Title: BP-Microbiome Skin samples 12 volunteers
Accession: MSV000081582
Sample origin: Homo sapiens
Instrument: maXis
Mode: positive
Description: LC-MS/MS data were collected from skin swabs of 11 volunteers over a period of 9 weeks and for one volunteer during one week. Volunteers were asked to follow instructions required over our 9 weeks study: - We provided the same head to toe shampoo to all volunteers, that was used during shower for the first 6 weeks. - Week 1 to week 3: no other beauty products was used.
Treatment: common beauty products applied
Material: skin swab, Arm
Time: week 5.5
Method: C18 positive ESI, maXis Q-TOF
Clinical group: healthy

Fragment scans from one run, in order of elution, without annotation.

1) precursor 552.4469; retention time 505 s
87.044 39
115.961 16
117.090 15
168.042 24
185.885 18
211.974 23
236.901 16
252.876 16
268.982 19
285.829 18
292.016 16
300.305 16
313.071 21
313.131 15
322.872 18
324.317 17
415.284 16
425.793 21
467.286 24
522.641 15
525.212 15
528.491 24
529.814 18
532.668 17
539.503 29
550.334 17
550.372 17
552.445 100

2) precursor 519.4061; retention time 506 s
80.951 39
101.096 47
115.111 99
117.091 53
161.093 44
173.154 100
185.164 49
204.175 55
210.169 42
214.165 38
221.086 39
227.130 51
232.191 42
244.169 56
249.213 40
263.155 41
272.209 47
283.264 43
286.250 38
302.227 46
411.353 58
423.360 39
429.271 40
433.378 37
443.271 41
455.187 42
461.131 42
483.369 76

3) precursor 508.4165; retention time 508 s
87.046 100
115.112 54
117.090 46
137.131 30
141.068 33
147.114 29
168.112 27
173.158 66
175.132 49
177.162 28
192.154 26
195.122 42
208.139 28
211.092 29
211.245 33
224.168 29
231.195 24
237.084 24
263.145 24
269.719 26
274.796 29
282.164 28
371.235 25
470.385 26
475.378 30
505.348 28
506.352 28
508.423 88

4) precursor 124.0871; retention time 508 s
77.916 21
124.088 100

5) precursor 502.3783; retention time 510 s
99.076 32
115.074 37
115.116 42
117.092 100
137.013 30
173.149 60
174.153 33
175.133 50
183.085 31
184.894 23
195.139 22
198.082 24
203.139 23
220.023 26
233.178 30
273.210 26
276.903 22
280.274 34
306.949 26
309.238 23
364.236 28
405.326 30
442.819 30
487.826 26
499.392 56
499.449 23
500.363 38
500.404 34

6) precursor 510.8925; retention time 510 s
76.074 8
81.030 10
101.096 15
115.073 9
115.112 65
115.131 10
116.114 9
117.092 51
157.122 8
173.154 100
174.155 15
175.134 25
203.171 11
214.156 19
231.196 29
232.198 7
233.179 22
241.207 9
243.177 10
249.213 11
289.238 9
290.730 6
291.217 9
309.232 6
319.249 6
367.276 8
371.245 8
405.324 9

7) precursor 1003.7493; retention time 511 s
99.079 11
101.096 19
102.096 10
115.113 58
117.092 42
159.138 10
173.152 100
175.133 12
178.147 10
186.118 11
231.198 32
232.202 16
233.175 12
290.249 9
293.217 10
307.242 14
309.228 11
347.277 15
365.297 14
482.421 9
522.397 11
587.085 12
598.444 11
637.489 10
655.523 10
698.533 10
700.594 13
717.011 10

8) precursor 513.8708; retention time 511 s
81.032 26
101.096 19
115.112 76
116.112 19
117.091 79
118.094 11
173.154 100
174.156 11
175.135 22
176.137 14
185.137 31
214.157 25
231.194 32
232.202 11
233.178 25
243.174 28
249.207 12
270.223 14
290.238 11
291.217 19
292.219 12
302.231 10
307.236 10
365.294 11
369.269 11
422.346 13
429.288 13
485.333 9

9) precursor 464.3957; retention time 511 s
85.102 45
87.042 73
99.121 40
107.076 49
136.118 40
157.830 36
178.110 51
226.050 39
227.061 55
237.133 41
265.197 46
308.222 56
330.865 47
340.311 52
349.125 21
398.225 31
400.223 32
400.808 29
447.382 34
447.429 36
464.391 100

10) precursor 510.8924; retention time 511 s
81.032 14
115.076 6
115.112 100
116.115 9
117.092 74
118.095 12
159.141 9
173.154 90
174.157 11
175.132 48
177.143 6
185.133 11
191.159 8
203.164 8
214.154 12
231.195 32
233.174 17
234.181 6
243.176 17
251.185 8
269.717 13
289.235 6
291.217 13
308.249 7
347.274 9
349.258 7
369.262 8
493.381 6

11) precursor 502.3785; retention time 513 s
101.090 21
115.112 46
147.950 25
165.128 29
166.128 21
173.153 37
174.161 22
175.130 100
175.149 32
178.957 23
184.896 23
194.016 39
195.139 23
229.154 33
231.017 23
233.175 23
252.876 23
291.218 21
344.195 21
351.104 26
387.300 22
441.243 23
461.250 25
461.336 24
487.802 20
499.389 29
499.426 23
500.399 23

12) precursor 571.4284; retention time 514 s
102.072 61
124.088 50
133.097 53
135.972 54
142.170 45
151.015 52
161.101 50
177.111 56
195.033 56
239.149 63
293.223 61
339.941 66
383.328 70
398.241 63
419.365 63
493.407 50
511.358 50
511.390 47
527.999 59
529.073 50
537.491 51
539.425 48
549.006 52
563.422 51
564.423 51
565.398 56
568.459 46
571.423 100

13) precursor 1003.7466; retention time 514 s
101.108 39
115.117 47
117.091 65
173.155 97
175.129 30
189.148 32
215.167 31
231.194 100
232.203 44
234.176 31
247.190 32
249.113 30
255.237 26
289.234 29
290.246 47
305.238 28
367.304 35
377.222 29
410.324 26
423.331 25
465.343 26
478.377 26
483.321 29
512.803 31
554.881 31
555.125 26
768.985 26
1000.596 30

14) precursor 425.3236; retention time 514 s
122.103 24
135.003 29
135.109 19
139.998 16
140.067 19
162.905 16
163.027 28
184.888 26
203.182 19
221.174 20
223.204 19
225.160 19
230.896 19
233.233 29
245.228 22
246.784 24
261.146 25
288.832 16
310.838 25
311.272 24
313.835 25
329.276 21
329.301 22
333.902 20
337.282 16
340.304 20
365.135 21
425.326 100

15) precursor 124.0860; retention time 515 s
114.123 22
124.088 100

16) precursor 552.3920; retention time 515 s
87.044 56
121.099 78
121.901 58
134.087 64
175.096 64
177.111 74
183.106 55
206.902 63
224.138 63
224.168 63
238.203 60
265.167 62
266.165 55
274.181 79
298.352 64
336.253 76
356.061 61
377.191 56
383.748 55
406.760 56
417.186 63
491.096 65
539.993 62
540.885 79
541.419 58
543.375 100
549.309 79
550.446 56

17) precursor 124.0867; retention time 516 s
86.269 26
124.086 100

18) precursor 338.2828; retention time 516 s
101.058 37
121.062 28
140.066 18
161.129 29
176.079 23
221.189 22
254.244 23
268.265 23
274.876 24
275.275 30
283.100 26
319.171 26
321.322 34
322.315 24
334.731 15
338.283 100

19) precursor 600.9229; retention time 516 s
89.060 44
117.090 47
157.123 100
165.089 40
175.130 40
195.100 42
206.143 58
215.162 41
226.059 48
241.151 43
261.705 48
262.211 53
290.730 59
293.196 39
297.210 39
313.268 43
407.293 46
464.355 87
523.268 43
534.735 60
536.737 48
556.292 39
564.367 42
565.411 39
589.940 39
590.450 71
592.414 39
594.342 40

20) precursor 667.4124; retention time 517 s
95.082 22
161.116 22
173.157 23
189.107 41
191.147 19
220.173 19
228.201 20
229.191 23
259.120 22
263.255 18
305.175 20
339.783 17
342.346 19
352.278 17
353.253 24
385.308 24
502.095 25
599.426 100
600.428 32
601.435 30
615.452 23
621.406 27
641.536 21
649.612 17
664.564 37
665.474 31
665.579 20
667.407 27

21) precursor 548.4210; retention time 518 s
76.073 30
115.112 100
117.090 48
118.097 36
146.039 28
173.156 37
176.139 36
185.137 39
231.198 77
232.197 30
233.174 37
241.201 57
243.172 84
272.200 42
286.300 49
289.241 35
301.219 39
347.278 34
356.781 29
385.803 32
446.739 32
526.497 32
536.994 30
539.914 46
540.423 35
542.382 31
543.399 30
548.422 42

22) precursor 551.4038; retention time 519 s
81.032 16
101.093 19
115.112 80
117.091 49
117.120 19
158.966 17
171.001 23
173.154 100
175.129 26
185.135 36
214.155 44
231.194 35
232.198 23
233.171 29
243.176 34
272.196 30
289.239 20
301.712 18
357.277 17
371.240 19
424.326 21
429.284 22
461.225 18
527.994 19
542.391 22
542.893 23
549.429 17
551.401 35

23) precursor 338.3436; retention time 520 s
97.060 71
97.108 69
98.110 100
107.084 63
109.110 49
128.107 84
132.985 59
149.135 59
167.147 89
191.004 90
191.177 61
209.190 59
233.866 70
254.244 77
254.862 59
268.858 76
279.200 66
290.720 9
294.880 73
303.303 73
304.308 66
321.318 80

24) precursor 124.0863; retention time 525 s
123.086 20
123.962 27
124.041 15
124.088 100
124.110 21

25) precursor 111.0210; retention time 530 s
110.072 76
111.023 71
111.067 100
111.096 94

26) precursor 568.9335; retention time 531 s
81.029 19
87.044 19
102.096 21
115.112 49
117.090 100
134.124 18
173.152 77
175.133 48
195.006 18
214.153 38
231.195 40
232.197 19
233.175 24
234.883 18
243.173 32
249.060 18
253.088 21
261.204 19
269.716 22
290.242 19
291.215 32
308.246 19
311.217 18
327.763 20
347.289 21
413.304 18
546.383 18
566.480 23

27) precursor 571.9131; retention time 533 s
99.082 11
115.075 10
115.112 36
117.091 39
157.118 7
173.153 100
174.156 14
175.132 23
185.136 9
214.157 11
215.161 7
231.197 19
233.175 15
241.202 8
243.175 8
249.206 13
253.088 7
255.155 9
261.715 6
289.240 7
291.216 10
328.256 7
347.281 8
371.239 9
407.300 8
427.309 7
444.830 6
503.357 8

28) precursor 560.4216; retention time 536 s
81.069 11
101.094 10
115.075 21
115.112 39
117.090 100
130.891 10
141.174 16
168.177 11
173.152 41
173.175 10
175.130 30
176.136 9
203.159 16
209.893 11
231.196 11
233.174 26
234.182 10
291.056 13
291.216 38
298.836 10
306.215 10
368.265 10
399.312 11
425.320 10
457.289 10
501.379 16
545.927 10
557.909 11

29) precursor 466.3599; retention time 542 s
105.040 30
132.985 21
133.088 23
149.060 100
187.803 25
190.905 21
198.183 24
206.074 21
208.914 17
239.146 45
261.866 25
262.845 23
275.113 31
283.261 85
284.264 19
299.259 23
310.831 27
330.243 21
361.003 19
373.214 27
379.694 20
382.908 17
409.370 22
449.340 28
450.356 21
451.369 20
461.536 19
464.299 17

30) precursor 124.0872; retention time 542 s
123.091 11
123.964 8
124.038 21
124.086 100

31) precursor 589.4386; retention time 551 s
84.089 24
85.105 22
88.048 23
99.026 20
101.097 39
117.089 100
119.094 19
133.956 26
140.061 22
173.155 54
174.155 19
175.132 35
208.917 22
231.156 20
231.204 19
233.177 29
243.180 23
291.211 38
302.832 27
330.752 23
344.231 25
352.901 53
431.418 24
444.401 19
459.347 20
503.347 23
587.507 20
589.434 19

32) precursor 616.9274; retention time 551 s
88.046 50
115.108 46
169.087 56
173.149 54
177.106 45
192.008 49
195.105 54
201.045 44
209.075 57
275.861 50
279.705 45
283.833 71
285.207 47
289.233 48
290.875 55
297.991 45
307.248 45
338.224 54
345.760 52
391.776 45
463.361 46
571.011 45
580.771 78
608.914 57
612.924 100
613.432 88
613.471 71
613.930 60

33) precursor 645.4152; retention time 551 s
90.975 32
107.965 31
173.152 34
177.130 36
193.108 38
211.132 30
243.934 37
253.221 39
267.243 30
269.712 28
276.155 34
277.174 33
289.240 34
310.287 29
327.748 47
347.801 33
379.259 30
386.322 31
429.270 37
537.417 29
545.559 32
588.428 32
606.547 29
611.419 100
611.920 72
621.398 33
625.557 33
642.482 41

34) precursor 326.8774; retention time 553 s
90.979 50
107.967 47
147.112 10
158.964 100
184.983 42
189.012 42
209.081 46
210.893 54
215.888 39
217.887 33
233.903 21
243.888 28
271.154 26
279.905 35
280.910 30
281.897 31
283.840 31

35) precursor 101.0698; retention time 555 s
96.838 5
101.072 100

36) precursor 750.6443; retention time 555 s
115.077 22
116.075 22
139.115 24
166.125 22
191.128 21
195.150 24
233.179 27
248.855 21
252.134 21
255.043 29
255.231 54
255.272 23
256.235 32
269.247 69
270.252 31
283.263 95
284.267 32
285.270 22
309.175 21
320.234 25
348.832 25
365.147 25
402.349 27
481.823 24
489.595 25
564.371 22
696.464 25
750.648 100

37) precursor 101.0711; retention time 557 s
82.020 5
98.006 57
101.071 100

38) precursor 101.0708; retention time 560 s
78.443 29
101.071 100

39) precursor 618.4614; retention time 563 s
87.044 34
99.083 47
108.089 52
115.112 63
117.092 97
118.095 34
149.072 38
162.918 33
173.154 100
174.158 31
175.134 76
176.134 39
193.117 30
195.122 30
216.920 33
217.087 31
233.173 54
245.851 32
249.188 35
273.184 32
282.826 35
284.822 40
310.239 33
333.169 33
473.983 34
505.339 37
560.661 32
604.416 31

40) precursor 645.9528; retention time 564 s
95.086 38
105.066 46
159.136 48
161.121 45
164.923 44
177.111 37
233.064 52
256.977 57
262.855 38
272.206 41
280.186 72
284.813 44
309.210 37
318.869 43
347.237 39
350.936 38
369.375 38
477.756 48
479.380 40
490.308 53
502.305 38
577.533 48
628.446 39
637.940 42
641.954 80
642.442 48
642.468 100
642.958 54

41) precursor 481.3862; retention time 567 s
80.944 19
180.087 6
184.884 16
185.898 13
188.106 22
190.903 22
204.059 16
206.894 20
242.843 17
284.836 23
298.888 16
301.820 10
325.270 21
333.220 14
342.862 15
352.798 18
370.248 16
416.874 6
420.784 11
431.412 8
432.850 13
435.356 12
445.359 16
463.384 17
465.376 13
479.431 11
481.387 100

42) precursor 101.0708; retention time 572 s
100.109 21
101.074 100

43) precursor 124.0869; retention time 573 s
105.954 19
124.088 100

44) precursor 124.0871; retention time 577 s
123.091 10
123.963 15
124.035 13
124.087 100
124.110 18

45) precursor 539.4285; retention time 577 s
89.059 35
127.154 18
158.961 15
175.017 15
193.155 15
194.057 17
214.165 17
233.119 14
249.175 12
250.149 15
258.880 15
281.303 15
282.280 26
299.314 20
300.305 13
303.188 17
311.227 12
332.958 14
357.213 12
464.719 14
487.455 18
492.039 17
510.410 15
521.399 13
527.980 20
537.524 15
537.777 13
539.429 100

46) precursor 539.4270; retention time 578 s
98.923 13
115.126 17
117.096 23
150.932 16
168.943 16
172.139 14
175.025 15
177.103 15
184.883 13
190.021 17
193.966 17
200.873 19
221.136 14
282.283 18
300.860 13
303.673 19
309.171 14
312.983 13
327.198 16
331.849 13
397.150 15
469.725 14
504.365 20
522.940 13
536.497 14
537.266 14
537.538 13
539.429 100

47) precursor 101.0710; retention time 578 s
98.006 25
101.072 100

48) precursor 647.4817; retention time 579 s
82.944 43
101.098 31
115.072 36
115.111 49
116.113 40
117.092 100
117.116 36
155.142 32
161.119 31
173.154 83
175.134 37
181.129 38
231.223 37
255.240 100
281.250 35
291.870 33
296.234 34
305.228 37
318.784 35
326.871 34
341.233 45
372.277 38
412.848 32
433.871 39
551.720 43
630.421 35
644.963 32
645.467 40

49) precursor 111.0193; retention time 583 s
89.888 87
100.109 39
106.018 100

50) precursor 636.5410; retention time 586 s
99.113 30
101.100 36
109.098 27
171.138 86
172.134 32
184.889 39
185.132 36
185.155 66
192.946 29
199.173 26
226.950 28
227.206 30
267.088 23
310.838 27
362.928 28
369.132 27
400.836 29
433.950 35
485.715 23
501.348 35
503.317 23
546.652 26
615.660 23
627.979 23
633.428 41
634.411 25
634.557 28
636.542 100

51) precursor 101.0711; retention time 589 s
74.911 35
101.072 100
